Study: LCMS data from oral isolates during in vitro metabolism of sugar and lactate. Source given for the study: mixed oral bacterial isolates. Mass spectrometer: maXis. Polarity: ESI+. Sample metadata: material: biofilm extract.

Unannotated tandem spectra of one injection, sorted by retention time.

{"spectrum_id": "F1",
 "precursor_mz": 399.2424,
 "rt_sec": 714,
 "mz": [399.240, 397.738, 381.226, 358.189, 357.234, 339.268, 339.214, 338.267, 337.266, 337.198, 334.273, 321.209, 181.090, 172.121],
 "abundance": [100, 8, 12, 8, 13, 11, 16, 10, 9, 15, 8, 16, 7, 8]}

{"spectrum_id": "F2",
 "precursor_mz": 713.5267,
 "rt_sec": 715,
 "mz": [418.258, 417.251, 401.244, 400.245, 399.240, 399.195, 395.237, 389.258, 382.234, 381.231, 339.215, 338.276, 337.274, 321.211],
 "abundance": [5, 29, 6, 24, 100, 6, 10, 5, 6, 30, 6, 4, 4, 5]}

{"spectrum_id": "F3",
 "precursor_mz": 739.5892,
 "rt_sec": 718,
 "mz": [739.590, 694.584, 693.585, 414.276, 413.277, 412.270, 408.261, 402.286, 384.274, 367.273, 366.269, 354.266, 350.304, 336.246],
 "abundance": [77, 24, 33, 35, 25, 67, 22, 19, 100, 34, 88, 36, 34, 15]}

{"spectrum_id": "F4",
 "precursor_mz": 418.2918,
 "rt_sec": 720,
 "mz": [408.386, 400.402, 376.261, 373.171, 366.270, 360.282, 358.302, 352.303, 351.304, 350.302, 339.178, 282.322, 163.146, 105.070],
 "abundance": [7, 5, 5, 5, 5, 7, 5, 5, 22, 100, 6, 6, 6, 6]}

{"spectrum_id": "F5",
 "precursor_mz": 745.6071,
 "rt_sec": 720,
 "mz": [742.378, 741.548, 419.285, 418.283, 417.276, 414.267, 413.265, 388.281, 352.311, 351.303, 350.301, 237.109, 184.079, 112.079],
 "abundance": [8, 8, 12, 24, 54, 11, 9, 8, 8, 28, 100, 8, 16, 9]}

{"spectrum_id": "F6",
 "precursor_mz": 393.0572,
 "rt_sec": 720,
 "mz": [393.054, 391.216, 351.307, 350.303, 285.144, 227.074, 207.092, 204.087, 188.970, 184.076, 172.116, 167.012, 148.025, 116.051],
 "abundance": [54, 12, 38, 100, 15, 17, 14, 24, 17, 13, 94, 13, 14, 21]}

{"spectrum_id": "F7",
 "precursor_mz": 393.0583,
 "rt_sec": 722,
 "mz": [393.055, 391.283, 350.309, 350.017, 338.127, 227.074, 204.086, 188.968, 174.110, 173.117, 172.115, 162.035, 129.988, 116.054],
 "abundance": [80, 4, 4, 3, 4, 6, 15, 17, 4, 10, 100, 3, 3, 31]}

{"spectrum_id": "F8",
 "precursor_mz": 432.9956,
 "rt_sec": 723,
 "mz": [432.989, 417.320, 411.315, 402.284, 395.054, 394.064, 393.055, 342.912, 274.175, 173.113, 172.113, 169.102, 146.983, 116.049],
 "abundance": [11, 11, 11, 12, 13, 18, 100, 12, 11, 12, 25, 12, 16, 27]}

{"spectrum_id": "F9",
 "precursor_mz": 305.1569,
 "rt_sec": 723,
 "mz": [305.156, 283.172, 281.163, 273.128, 258.038, 255.051, 247.167, 245.091, 240.878, 230.007, 205.198, 175.149, 151.111],
 "abundance": [100, 6, 14, 6, 9, 8, 12, 10, 7, 6, 10, 4, 8]}

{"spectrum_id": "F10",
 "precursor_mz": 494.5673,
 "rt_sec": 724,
 "mz": [494.562, 492.303, 474.257, 473.079, 450.723, 409.855, 361.341, 281.106, 272.872, 270.307, 208.926, 179.106, 172.115, 167.994],
 "abundance": [100, 8, 9, 8, 9, 11, 9, 8, 9, 9, 11, 7, 19, 12]}

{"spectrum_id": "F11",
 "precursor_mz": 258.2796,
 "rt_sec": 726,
 "mz": [258.279, 256.257, 201.184, 200.180, 200.146, 199.145, 198.135, 185.030, 134.993, 125.097, 112.995],
 "abundance": [100, 11, 14, 11, 6, 10, 16, 13, 14, 12, 13]}

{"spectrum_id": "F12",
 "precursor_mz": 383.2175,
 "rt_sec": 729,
 "mz": [383.215, 381.419, 381.110, 327.345, 326.374, 261.223, 187.044, 174.116, 173.118, 172.188, 172.114, 156.143, 117.054, 116.052],
 "abundance": [84, 6, 3, 3, 3, 3, 3, 5, 12, 3, 100, 3, 3, 26]}

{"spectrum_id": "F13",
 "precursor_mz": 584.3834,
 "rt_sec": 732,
 "mz": [584.380, 582.539, 566.548, 565.539, 564.534, 539.364, 534.895, 301.290, 300.286, 284.284, 283.279, 282.276, 215.943, 173.074],
 "abundance": [100, 17, 14, 27, 42, 11, 12, 13, 40, 10, 21, 96, 11, 10]}

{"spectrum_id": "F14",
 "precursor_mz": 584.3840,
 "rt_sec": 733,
 "mz": [584.380, 582.536, 581.473, 566.545, 565.541, 564.538, 564.452, 343.915, 334.739, 301.291, 300.286, 283.274, 282.279, 175.141],
 "abundance": [68, 36, 13, 13, 26, 25, 13, 15, 13, 27, 40, 19, 100, 12]}

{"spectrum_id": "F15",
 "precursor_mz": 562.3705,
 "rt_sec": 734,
 "mz": [562.369, 560.440, 560.279, 559.436, 461.322, 391.893, 300.834, 281.143, 260.079, 257.267, 256.261, 246.942, 231.171, 196.114],
 "abundance": [100, 20, 14, 25, 11, 12, 9, 13, 10, 24, 30, 9, 10, 12]}

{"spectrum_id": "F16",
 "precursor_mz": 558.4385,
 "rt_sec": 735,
 "mz": [558.434, 496.307, 494.112, 359.018, 283.219, 281.159, 267.106, 257.265, 256.262, 237.100, 224.022, 212.235, 135.003, 121.017],
 "abundance": [96, 3, 3, 3, 4, 3, 3, 21, 100, 3, 3, 3, 3, 3]}

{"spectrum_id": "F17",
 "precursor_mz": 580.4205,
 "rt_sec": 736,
 "mz": [580.418, 566.533, 565.540, 564.538, 522.671, 425.675, 332.217, 313.111, 311.925, 300.291, 283.286, 282.279, 243.946, 111.118],
 "abundance": [100, 8, 18, 23, 8, 9, 8, 9, 9, 42, 18, 58, 11, 8]}

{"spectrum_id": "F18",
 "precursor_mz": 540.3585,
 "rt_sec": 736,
 "mz": [540.354, 538.621, 519.314, 471.176, 432.357, 430.707, 377.281, 352.319, 313.305, 285.289, 256.259, 243.095, 228.233, 128.948],
 "abundance": [100, 7, 8, 7, 7, 7, 7, 8, 8, 8, 8, 8, 7, 6]}

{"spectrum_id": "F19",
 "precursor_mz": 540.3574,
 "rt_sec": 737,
 "mz": [540.354, 538.630, 538.553, 537.771, 537.570, 533.409, 520.589, 394.909, 344.255, 313.305, 313.153, 311.287, 263.205, 248.989],
 "abundance": [100, 9, 9, 9, 11, 9, 10, 9, 10, 8, 9, 18, 9, 8]}

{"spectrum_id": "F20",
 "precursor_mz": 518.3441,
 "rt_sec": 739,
 "mz": [518.342, 516.392, 511.890, 490.434, 478.366, 477.329, 465.264, 397.790, 331.159, 316.193, 308.074, 299.892, 283.256, 212.135],
 "abundance": [100, 8, 8, 9, 8, 12, 9, 8, 8, 8, 8, 7, 8, 9]}

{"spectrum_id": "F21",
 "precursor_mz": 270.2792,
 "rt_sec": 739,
 "mz": [270.277, 268.302, 229.220, 215.185, 187.145, 175.147, 173.127, 158.954, 149.133, 147.119, 145.093, 134.998, 116.060, 107.085],
 "abundance": [100, 12, 12, 17, 14, 12, 12, 14, 19, 14, 12, 13, 13, 13]}

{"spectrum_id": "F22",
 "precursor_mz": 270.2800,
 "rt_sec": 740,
 "mz": [270.279, 230.240, 219.211, 191.180, 189.998, 187.145, 179.106, 174.137, 168.032, 163.146, 151.158, 147.111, 123.117, 109.098],
 "abundance": [100, 7, 6, 8, 5, 7, 9, 5, 8, 13, 5, 6, 6, 7]}

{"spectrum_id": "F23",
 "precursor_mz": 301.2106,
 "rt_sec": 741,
 "mz": [301.210, 299.272, 276.260, 267.839, 259.251, 258.251, 257.882, 242.242, 240.240, 235.867, 219.172, 197.827, 196.174, 174.145],
 "abundance": [100, 9, 20, 12, 10, 65, 10, 10, 18, 12, 10, 11, 10, 12]}

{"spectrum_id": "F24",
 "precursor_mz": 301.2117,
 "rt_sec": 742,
 "mz": [301.210, 299.141, 288.191, 276.259, 258.250, 258.160, 241.252, 239.262, 238.229, 225.042, 187.153, 173.098, 133.096, 103.076],
 "abundance": [100, 15, 14, 15, 43, 14, 15, 12, 12, 14, 14, 13, 14, 12]}

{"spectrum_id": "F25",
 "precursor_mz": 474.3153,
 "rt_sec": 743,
 "mz": [474.313, 472.303, 471.276, 457.316, 401.087, 392.075, 390.079, 336.923, 297.207, 281.249, 172.117, 166.989, 163.118, 128.143],
 "abundance": [100, 11, 11, 13, 13, 23, 11, 11, 12, 11, 33, 11, 11, 12]}

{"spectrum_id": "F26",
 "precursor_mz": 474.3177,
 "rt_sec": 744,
 "mz": [474.315, 471.349, 459.921, 409.086, 400.087, 391.078, 379.306, 270.978, 268.951, 173.080, 167.061, 140.074, 116.051, 93.071],
 "abundance": [100, 27, 12, 11, 14, 11, 12, 12, 13, 12, 11, 13, 12, 11]}

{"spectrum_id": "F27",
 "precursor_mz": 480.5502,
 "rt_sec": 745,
 "mz": [480.548, 478.427, 444.546, 442.132, 441.127, 440.134, 439.132, 437.178, 289.022, 285.025, 273.075, 204.087, 172.117, 117.057],
 "abundance": [54, 10, 9, 13, 65, 21, 100, 9, 9, 10, 9, 9, 10, 9]}

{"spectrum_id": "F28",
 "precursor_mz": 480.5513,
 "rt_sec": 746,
 "mz": [480.549, 478.740, 442.132, 441.131, 439.132, 384.065, 331.097, 256.269, 219.010, 194.155, 181.048, 172.111, 169.068, 140.147],
 "abundance": [48, 14, 24, 62, 100, 13, 14, 14, 16, 14, 13, 23, 13, 16]}

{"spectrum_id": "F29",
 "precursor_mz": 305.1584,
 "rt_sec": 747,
 "mz": [305.156, 303.227, 303.144, 302.206, 285.225, 266.122, 259.235, 244.213, 226.172, 219.140, 213.159, 189.163, 135.000, 117.072],
 "abundance": [100, 4, 3, 3, 5, 5, 5, 4, 5, 5, 5, 6, 5, 6]}

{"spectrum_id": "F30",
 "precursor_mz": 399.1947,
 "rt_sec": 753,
 "mz": [399.191, 379.759, 260.943, 174.109, 173.117, 172.115, 140.173, 140.114, 124.997, 118.048, 117.053, 116.052, 104.103],
 "abundance": [14, 2, 2, 7, 19, 100, 2, 2, 2, 3, 3, 29, 2]}

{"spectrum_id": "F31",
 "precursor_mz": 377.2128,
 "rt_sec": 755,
 "mz": [268.262, 264.270, 174.109, 173.118, 172.115, 118.044, 116.051, 97.008],
 "abundance": [2, 2, 5, 12, 100, 3, 24, 2]}

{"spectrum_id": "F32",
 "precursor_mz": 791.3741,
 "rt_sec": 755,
 "mz": [788.679, 788.616, 787.668, 418.174, 417.165, 416.169, 415.167, 315.008, 200.952, 184.074, 173.117, 172.114, 158.966, 116.052],
 "abundance": [5, 2, 2, 6, 22, 24, 100, 2, 3, 7, 3, 35, 3, 10]}

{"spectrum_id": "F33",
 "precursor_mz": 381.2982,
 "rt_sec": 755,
 "mz": [381.296, 366.146, 297.200, 288.241, 264.255, 259.174, 218.104, 196.174, 174.112, 173.117, 172.115, 163.103, 151.111, 116.056],
 "abundance": [100, 6, 6, 6, 6, 6, 9, 6, 11, 7, 19, 6, 6, 5]}

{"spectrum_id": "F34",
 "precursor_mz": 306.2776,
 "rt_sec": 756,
 "mz": [306.276, 304.306, 304.141, 304.008, 287.013, 276.904, 262.995, 246.161, 245.892, 238.902, 238.220, 234.094, 168.867],
 "abundance": [100, 3, 4, 3, 3, 3, 3, 5, 3, 3, 4, 4, 3]}

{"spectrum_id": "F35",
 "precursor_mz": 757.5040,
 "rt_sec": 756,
 "mz": [755.477, 551.552, 447.332, 441.126, 401.189, 400.195, 399.191, 381.299, 217.112, 184.070, 173.114, 172.116, 120.965, 116.053],
 "abundance": [9, 11, 9, 8, 8, 25, 100, 13, 8, 39, 8, 58, 9, 16]}

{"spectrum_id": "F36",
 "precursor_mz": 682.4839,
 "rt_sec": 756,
 "mz": [680.611, 549.441, 497.462, 480.837, 476.327, 401.195, 400.200, 399.190, 259.242, 246.226, 226.951, 173.117, 172.115, 158.961],
 "abundance": [11, 11, 10, 10, 10, 19, 30, 100, 9, 13, 11, 18, 93, 11]}

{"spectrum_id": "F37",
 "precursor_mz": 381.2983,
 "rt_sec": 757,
 "mz": [381.295, 368.248, 333.295, 329.321, 324.281, 311.310, 264.274, 244.951, 214.924, 172.118, 167.994, 147.121, 135.000, 125.001],
 "abundance": [100, 7, 5, 6, 5, 6, 5, 5, 7, 6, 5, 5, 6, 5]}

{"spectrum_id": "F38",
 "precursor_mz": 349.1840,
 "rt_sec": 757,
 "mz": [349.184, 347.285, 347.212, 334.273, 333.132, 329.238, 311.226, 310.314, 308.280, 307.274, 306.274, 289.249, 167.994, 124.970],
 "abundance": [100, 8, 8, 10, 5, 6, 5, 9, 5, 7, 41, 9, 19, 10]}

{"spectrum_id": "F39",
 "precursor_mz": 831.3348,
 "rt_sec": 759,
 "mz": [471.104, 443.123, 442.135, 441.130, 440.136, 439.133, 393.204, 382.065, 204.086, 184.074, 173.118, 172.114, 140.139, 116.052],
 "abundance": [4, 4, 12, 31, 29, 100, 8, 5, 4, 10, 8, 41, 5, 6]}

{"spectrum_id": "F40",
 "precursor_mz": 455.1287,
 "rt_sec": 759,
 "mz": [455.124, 453.523, 453.429, 452.511, 452.418, 421.791, 417.174, 416.187, 415.187, 395.159, 256.289, 174.123, 172.115, 156.140],
 "abundance": [26, 25, 17, 30, 17, 14, 13, 30, 100, 16, 12, 15, 32, 12]}

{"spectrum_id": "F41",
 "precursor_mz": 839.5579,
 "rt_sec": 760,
 "mz": [836.669, 835.659, 652.605, 449.358, 448.359, 447.354, 417.183, 416.189, 415.186, 300.143, 184.074, 173.118, 172.114, 116.053],
 "abundance": [4, 5, 3, 6, 25, 100, 7, 23, 69, 3, 7, 4, 26, 7]}

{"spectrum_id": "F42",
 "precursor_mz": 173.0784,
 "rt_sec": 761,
 "mz": [173.079, 159.089, 158.094, 135.099, 134.090, 110.973],
 "abundance": [100, 9, 10, 11, 11, 5]}

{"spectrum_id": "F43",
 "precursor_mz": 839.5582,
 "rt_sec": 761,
 "mz": [837.679, 836.664, 835.662, 654.581, 448.354, 447.351, 416.187, 415.186, 226.951, 200.951, 184.072, 172.115, 146.979, 116.054],
 "abundance": [30, 20, 20, 15, 42, 100, 38, 86, 21, 22, 38, 25, 14, 27]}

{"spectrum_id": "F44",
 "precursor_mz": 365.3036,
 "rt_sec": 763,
 "mz": [365.300, 363.291, 363.239, 295.152, 259.245, 205.121, 185.139, 184.068, 178.845, 164.157, 158.961, 123.115, 115.056, 107.081],
 "abundance": [100, 11, 4, 4, 4, 4, 4, 5, 6, 4, 6, 5, 6, 4]}

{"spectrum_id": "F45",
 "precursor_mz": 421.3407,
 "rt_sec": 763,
 "mz": [421.340, 419.415, 400.086, 382.076, 318.010, 312.331, 311.311, 269.241, 264.190, 254.246, 172.113, 128.950, 116.049, 107.964],
 "abundance": [100, 6, 8, 15, 7, 7, 7, 6, 7, 34, 7, 6, 10, 7]}

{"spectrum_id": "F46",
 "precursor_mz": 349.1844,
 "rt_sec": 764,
 "mz": [349.183, 347.290, 347.097, 330.001, 311.230, 309.214, 264.271, 238.921, 209.188, 159.122],
 "abundance": [100, 6, 10, 7, 12, 7, 8, 6, 8, 10]}

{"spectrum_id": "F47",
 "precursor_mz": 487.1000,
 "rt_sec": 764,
 "mz": [487.098, 485.536, 485.481, 485.382, 484.485, 425.146, 423.154, 282.108, 226.891, 218.919, 204.936, 156.137, 150.996, 100.078],
 "abundance": [15, 14, 22, 39, 13, 15, 36, 13, 15, 12, 14, 100, 13, 14]}

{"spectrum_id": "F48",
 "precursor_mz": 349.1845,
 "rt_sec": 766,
 "mz": [349.182, 347.291, 346.307, 322.927, 311.307, 310.219, 309.228, 307.261, 291.182, 264.265, 216.918, 177.045, 133.101, 125.006],
 "abundance": [100, 16, 10, 8, 7, 11, 8, 8, 9, 5, 7, 7, 9, 13]}

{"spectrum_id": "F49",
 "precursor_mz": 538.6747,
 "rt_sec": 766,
 "mz": [538.672, 536.582, 536.538, 536.355, 531.682, 495.336, 404.915, 336.925, 299.300, 282.278, 226.960, 200.955, 171.075, 150.063],
 "abundance": [58, 100, 69, 47, 52, 59, 67, 71, 52, 80, 50, 56, 50, 57]}

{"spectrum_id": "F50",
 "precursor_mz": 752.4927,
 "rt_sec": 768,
 "mz": [752.488, 750.554, 616.870, 591.581, 473.403, 440.890, 350.934, 315.012, 226.951, 217.117, 173.135, 173.077, 164.006, 121.100],
 "abundance": [100, 22, 16, 19, 14, 14, 12, 16, 13, 13, 14, 14, 12, 12]}

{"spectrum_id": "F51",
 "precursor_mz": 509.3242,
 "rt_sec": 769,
 "mz": [509.324, 507.584, 507.361, 507.307, 506.471, 488.342, 433.997, 421.366, 374.222, 355.215, 349.276, 305.891, 284.020, 226.954],
 "abundance": [100, 29, 26, 24, 24, 40, 25, 31, 36, 23, 27, 24, 31, 24]}

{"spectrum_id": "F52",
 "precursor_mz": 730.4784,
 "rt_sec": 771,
 "mz": [730.476, 728.978, 721.702, 605.015, 592.572, 591.565, 589.555, 416.324, 379.334, 378.334, 337.279, 226.951, 185.076, 184.076],
 "abundance": [39, 4, 4, 4, 12, 8, 8, 4, 24, 100, 4, 4, 4, 7]}

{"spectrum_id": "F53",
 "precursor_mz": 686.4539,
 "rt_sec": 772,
 "mz": [686.453, 684.324, 683.952, 678.013, 618.519, 538.838, 323.246, 271.982, 242.063, 228.233, 173.072, 172.113, 150.122, 124.999],
 "abundance": [100, 4, 5, 4, 4, 4, 5, 4, 4, 4, 4, 4, 6, 5]}

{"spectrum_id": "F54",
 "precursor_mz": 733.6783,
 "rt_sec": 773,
 "mz": [731.583, 731.482, 730.985, 730.713, 609.371, 592.567, 591.572, 498.351, 379.336, 379.298, 378.332, 378.301, 184.074, 158.964],
 "abundance": [21, 33, 13, 15, 13, 22, 33, 12, 25, 14, 100, 91, 83, 19]}

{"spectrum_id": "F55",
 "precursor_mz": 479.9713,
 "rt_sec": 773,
 "mz": [479.965, 478.443, 478.336, 477.338, 439.130, 437.283, 254.286, 241.237, 226.945, 212.025, 200.955, 195.102, 173.118, 137.068],
 "abundance": [55, 82, 100, 89, 46, 61, 45, 46, 38, 47, 46, 38, 38, 37]}

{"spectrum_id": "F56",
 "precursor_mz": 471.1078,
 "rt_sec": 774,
 "mz": [471.112, 469.364, 431.293, 431.171, 355.954, 268.033, 265.959, 227.077, 204.101, 200.952, 172.115, 167.150, 162.952, 116.054],
 "abundance": [100, 10, 13, 21, 11, 9, 9, 9, 10, 18, 56, 10, 9, 27]}

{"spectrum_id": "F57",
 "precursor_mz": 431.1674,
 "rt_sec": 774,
 "mz": [431.168, 246.088, 245.088, 229.077, 228.081, 227.078, 226.953, 204.092, 195.123, 172.116, 167.999, 158.961, 116.053, 97.067],
 "abundance": [100, 5, 14, 12, 18, 98, 14, 4, 3, 21, 3, 4, 10, 3]}

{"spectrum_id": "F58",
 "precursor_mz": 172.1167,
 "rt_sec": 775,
 "mz": [130.079, 117.952, 116.054],
 "abundance": [100, 45, 57]}

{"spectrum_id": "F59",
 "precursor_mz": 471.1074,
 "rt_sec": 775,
 "mz": [471.114, 451.339, 433.170, 432.175, 431.173, 354.222, 265.963, 227.080, 179.182, 175.119, 172.119, 155.034, 135.014, 116.055],
 "abundance": [48, 7, 14, 25, 100, 7, 8, 12, 6, 12, 20, 8, 7, 17]}

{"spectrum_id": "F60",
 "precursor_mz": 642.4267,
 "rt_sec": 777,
 "mz": [639.676, 639.278, 623.078, 564.052, 443.301, 432.179, 309.213, 290.182, 276.972, 268.039, 234.128, 231.259, 200.205, 158.971],
 "abundance": [33, 34, 31, 33, 29, 34, 31, 48, 28, 29, 41, 33, 100, 28]}

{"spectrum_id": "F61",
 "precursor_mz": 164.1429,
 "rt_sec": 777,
 "mz": [150.129, 149.126, 148.117, 146.083, 136.111, 135.108, 134.101, 122.100, 122.059, 121.093, 120.085, 118.967, 117.962, 106.065],
 "abundance": [9, 20, 19, 10, 12, 100, 54, 13, 9, 11, 24, 10, 11, 8]}

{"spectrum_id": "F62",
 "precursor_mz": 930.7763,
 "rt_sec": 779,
 "mz": [793.563, 525.616, 524.614, 523.610, 522.604, 517.073, 491.310, 475.332, 411.189, 362.938, 352.900, 204.091, 172.120, 116.053],
 "abundance": [9, 6, 15, 48, 100, 10, 6, 7, 7, 6, 6, 7, 7, 10]}

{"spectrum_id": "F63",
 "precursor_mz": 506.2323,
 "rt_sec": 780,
 "mz": [506.232, 504.443, 503.428, 496.930, 449.351, 438.232, 437.275, 334.119, 319.262, 302.141, 287.175, 242.298, 172.990, 172.116],
 "abundance": [100, 33, 5, 7, 5, 5, 5, 5, 5, 9, 5, 6, 6, 5]}

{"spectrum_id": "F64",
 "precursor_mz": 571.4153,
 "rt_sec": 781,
 "mz": [571.416, 569.552, 569.439, 537.846, 262.137, 260.073, 257.264, 256.262, 251.168, 226.960, 210.117, 206.096, 197.061, 150.129],
 "abundance": [100, 9, 10, 9, 8, 11, 8, 34, 11, 16, 8, 12, 8, 8]}

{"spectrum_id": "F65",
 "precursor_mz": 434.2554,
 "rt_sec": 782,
 "mz": [434.254, 432.360, 243.135, 225.125, 216.921, 209.128, 179.107, 169.990, 168.996, 167.993, 166.987, 135.113, 135.014, 109.103],
 "abundance": [100, 4, 6, 5, 5, 4, 4, 11, 9, 72, 6, 5, 6, 4]}

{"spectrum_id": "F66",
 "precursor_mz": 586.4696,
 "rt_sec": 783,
 "mz": [586.469, 584.370, 554.856, 543.461, 439.187, 285.297, 284.293, 284.245, 216.025, 212.238, 203.063, 173.077, 150.128, 102.091],
 "abundance": [73, 4, 3, 4, 3, 16, 100, 3, 3, 3, 3, 3, 16, 8]}

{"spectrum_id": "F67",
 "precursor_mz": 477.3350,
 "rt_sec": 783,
 "mz": [477.333, 475.318, 475.094, 474.340, 459.326, 439.282, 427.293, 270.978, 208.082, 195.119, 187.072, 167.996, 166.088, 163.047],
 "abundance": [100, 53, 15, 7, 8, 8, 11, 7, 8, 7, 8, 8, 11, 9]}

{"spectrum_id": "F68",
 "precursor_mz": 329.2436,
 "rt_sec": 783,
 "mz": [329.240, 327.184, 290.262, 289.249, 287.323, 286.307, 286.279, 268.269, 261.125, 215.213, 189.163, 145.105, 137.143, 135.116],
 "abundance": [100, 10, 10, 21, 10, 10, 26, 9, 9, 12, 8, 9, 8, 10]}

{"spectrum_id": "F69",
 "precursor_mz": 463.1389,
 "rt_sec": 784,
 "mz": [463.136, 461.336, 311.313, 261.045, 260.047, 259.049, 237.060, 236.059, 227.076, 226.071, 174.111, 172.115, 140.141, 139.137],
 "abundance": [100, 23, 11, 16, 23, 100, 11, 62, 33, 11, 14, 63, 15, 35]}

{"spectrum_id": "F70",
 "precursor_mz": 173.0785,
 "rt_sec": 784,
 "mz": [173.078, 160.097, 159.091, 151.018, 146.097, 146.029, 145.069],
 "abundance": [100, 6, 8, 8, 6, 6, 7]}

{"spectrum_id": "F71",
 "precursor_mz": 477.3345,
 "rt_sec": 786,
 "mz": [477.336, 475.409, 475.322, 474.301, 437.287, 435.348, 389.333, 343.945, 333.038, 241.169, 235.170, 217.097, 172.116, 163.146],
 "abundance": [100, 8, 33, 8, 8, 9, 7, 8, 8, 7, 9, 8, 9, 8]}

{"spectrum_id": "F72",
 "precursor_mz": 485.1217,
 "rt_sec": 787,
 "mz": [485.120, 483.532, 483.357, 482.538, 482.476, 463.900, 268.168, 216.927, 199.148, 186.128, 172.116, 150.128, 121.098, 116.053],
 "abundance": [100, 10, 18, 18, 14, 6, 7, 9, 6, 17, 24, 11, 7, 12]}

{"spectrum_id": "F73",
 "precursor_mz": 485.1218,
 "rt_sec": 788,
 "mz": [485.119, 483.365, 482.534, 482.477, 443.324, 286.966, 268.967, 226.954, 226.217, 172.117, 150.123, 142.159, 117.050, 116.051],
 "abundance": [100, 53, 17, 18, 14, 13, 15, 15, 13, 15, 13, 15, 14, 14]}

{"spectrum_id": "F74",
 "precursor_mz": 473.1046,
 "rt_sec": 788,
 "mz": [473.104, 471.430, 471.332, 471.246, 471.104, 432.303, 395.333, 288.049, 270.980, 200.955, 173.118, 172.116, 135.002, 116.054],
 "abundance": [92, 12, 26, 66, 100, 12, 12, 13, 16, 20, 19, 55, 12, 21]}

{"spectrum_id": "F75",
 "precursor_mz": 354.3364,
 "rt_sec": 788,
 "mz": [354.336, 352.357, 332.294, 299.259, 295.281, 265.280, 264.266, 236.237, 184.073, 128.951, 124.997, 113.080, 109.098, 88.073],
 "abundance": [100, 6, 5, 4, 6, 5, 7, 4, 7, 4, 4, 4, 4, 4]}

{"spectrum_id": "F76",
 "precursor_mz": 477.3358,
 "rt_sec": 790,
 "mz": [477.335, 475.323, 474.320, 461.327, 460.395, 436.280, 311.307, 310.886, 221.112, 210.119, 172.110, 161.096, 154.086, 144.073],
 "abundance": [100, 55, 9, 9, 11, 9, 9, 9, 9, 10, 18, 9, 9, 8]}

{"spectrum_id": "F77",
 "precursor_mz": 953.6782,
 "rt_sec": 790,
 "mz": [953.671, 951.594, 657.626, 599.475, 471.155, 413.870, 394.897, 376.899, 275.036, 240.196, 226.950, 218.916, 173.119, 158.964],
 "abundance": [100, 9, 7, 7, 7, 8, 6, 8, 7, 7, 9, 7, 8, 8]}

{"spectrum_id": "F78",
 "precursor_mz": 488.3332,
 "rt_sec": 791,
 "mz": [488.331, 486.498, 486.411, 445.310, 431.349, 378.229, 371.324, 352.893, 281.026, 226.948, 219.095, 216.925, 150.130, 95.088],
 "abundance": [100, 7, 5, 6, 8, 6, 5, 12, 5, 11, 5, 8, 6, 7]}

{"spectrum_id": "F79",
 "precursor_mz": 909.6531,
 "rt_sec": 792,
 "mz": [909.646, 838.824, 726.545, 684.656, 634.862, 608.775, 522.593, 499.345, 471.953, 471.095, 430.913, 226.950, 209.151, 129.992],
 "abundance": [100, 5, 5, 5, 5, 5, 6, 5, 8, 8, 12, 7, 5, 5]}

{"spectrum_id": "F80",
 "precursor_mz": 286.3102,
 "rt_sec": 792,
 "mz": [286.309, 284.297, 283.198, 283.135, 269.296, 240.149, 239.142, 220.863, 218.925, 217.100, 216.923, 213.147, 173.077, 135.078],
 "abundance": [100, 36, 5, 6, 10, 12, 7, 11, 11, 16, 20, 12, 7, 13]}

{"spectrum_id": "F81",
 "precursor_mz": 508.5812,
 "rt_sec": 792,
 "mz": [508.579, 471.353, 467.337, 464.345, 463.333, 438.358, 423.120, 260.062, 256.299, 238.966, 187.115, 172.114, 136.005, 107.966],
 "abundance": [100, 9, 21, 10, 9, 10, 8, 10, 9, 8, 10, 9, 8, 9]}

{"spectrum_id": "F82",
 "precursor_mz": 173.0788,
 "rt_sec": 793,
 "mz": [173.077, 170.100, 158.096, 135.104],
 "abundance": [100, 11, 4, 12]}

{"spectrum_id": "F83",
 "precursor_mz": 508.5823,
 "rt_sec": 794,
 "mz": [508.580, 506.470, 506.414, 506.278, 492.334, 471.106, 361.341, 334.313, 333.279, 301.210, 268.262, 172.113, 136.019, 119.083],
 "abundance": [100, 13, 7, 7, 10, 10, 7, 9, 7, 8, 7, 8, 7, 8]}

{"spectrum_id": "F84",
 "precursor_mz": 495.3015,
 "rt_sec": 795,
 "mz": [495.300, 493.451, 493.364, 493.327, 492.525, 433.264, 414.263, 382.211, 360.323, 307.111, 303.297, 242.285, 226.949, 158.962],
 "abundance": [100, 3, 2, 3, 3, 2, 2, 2, 9, 2, 2, 4, 6, 8]}

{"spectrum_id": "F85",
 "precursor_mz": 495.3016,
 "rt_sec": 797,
 "mz": [495.298, 493.472, 493.370, 493.333, 453.407, 360.316, 328.317, 326.303, 310.310, 270.313, 243.286, 242.283, 226.952, 158.963],
 "abundance": [100, 17, 11, 8, 13, 13, 12, 9, 47, 15, 11, 13, 16, 17]}

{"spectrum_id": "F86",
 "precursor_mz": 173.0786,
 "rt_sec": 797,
 "mz": [173.078, 160.107, 141.965, 117.055, 92.898],
 "abundance": [100, 23, 9, 10, 7]}

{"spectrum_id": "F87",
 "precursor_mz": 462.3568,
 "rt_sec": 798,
 "mz": [462.353, 460.332, 459.318, 393.194, 339.273, 319.257, 310.310, 236.056, 226.946, 213.127, 206.128, 173.085, 158.971, 136.105],
 "abundance": [100, 5, 5, 3, 3, 3, 4, 3, 3, 3, 4, 3, 3, 3]}

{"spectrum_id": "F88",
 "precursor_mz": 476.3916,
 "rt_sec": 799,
 "mz": [476.386, 474.403, 474.242, 474.108, 473.341, 473.245, 471.388, 435.332, 310.309, 308.291, 274.884, 270.976, 171.114, 151.128],
 "abundance": [100, 10, 19, 20, 9, 18, 7, 8, 14, 8, 8, 12, 7, 7]}

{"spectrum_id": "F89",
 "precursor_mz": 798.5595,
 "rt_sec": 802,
 "mz": [795.629, 732.935, 655.922, 566.875, 535.351, 260.715, 199.170, 184.071, 172.115, 158.974, 156.153, 150.128, 137.114, 136.111],
 "abundance": [5, 5, 4, 4, 4, 4, 4, 11, 5, 5, 4, 5, 18, 100]}

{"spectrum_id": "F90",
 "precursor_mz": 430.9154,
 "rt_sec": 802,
 "mz": [429.325, 428.731, 362.939, 359.188, 336.164, 312.893, 311.304, 297.101, 294.967, 294.929, 227.956, 226.950, 167.994, 158.964],
 "abundance": [14, 8, 8, 7, 8, 8, 10, 8, 9, 11, 9, 100, 11, 22]}

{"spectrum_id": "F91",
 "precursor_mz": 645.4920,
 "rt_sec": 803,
 "mz": [645.490, 643.600, 643.533, 643.417, 643.119, 472.321, 341.374, 340.355, 285.201, 271.230, 217.110, 173.077, 150.125, 115.075],
 "abundance": [100, 7, 8, 6, 7, 6, 6, 7, 6, 7, 6, 9, 9, 6]}
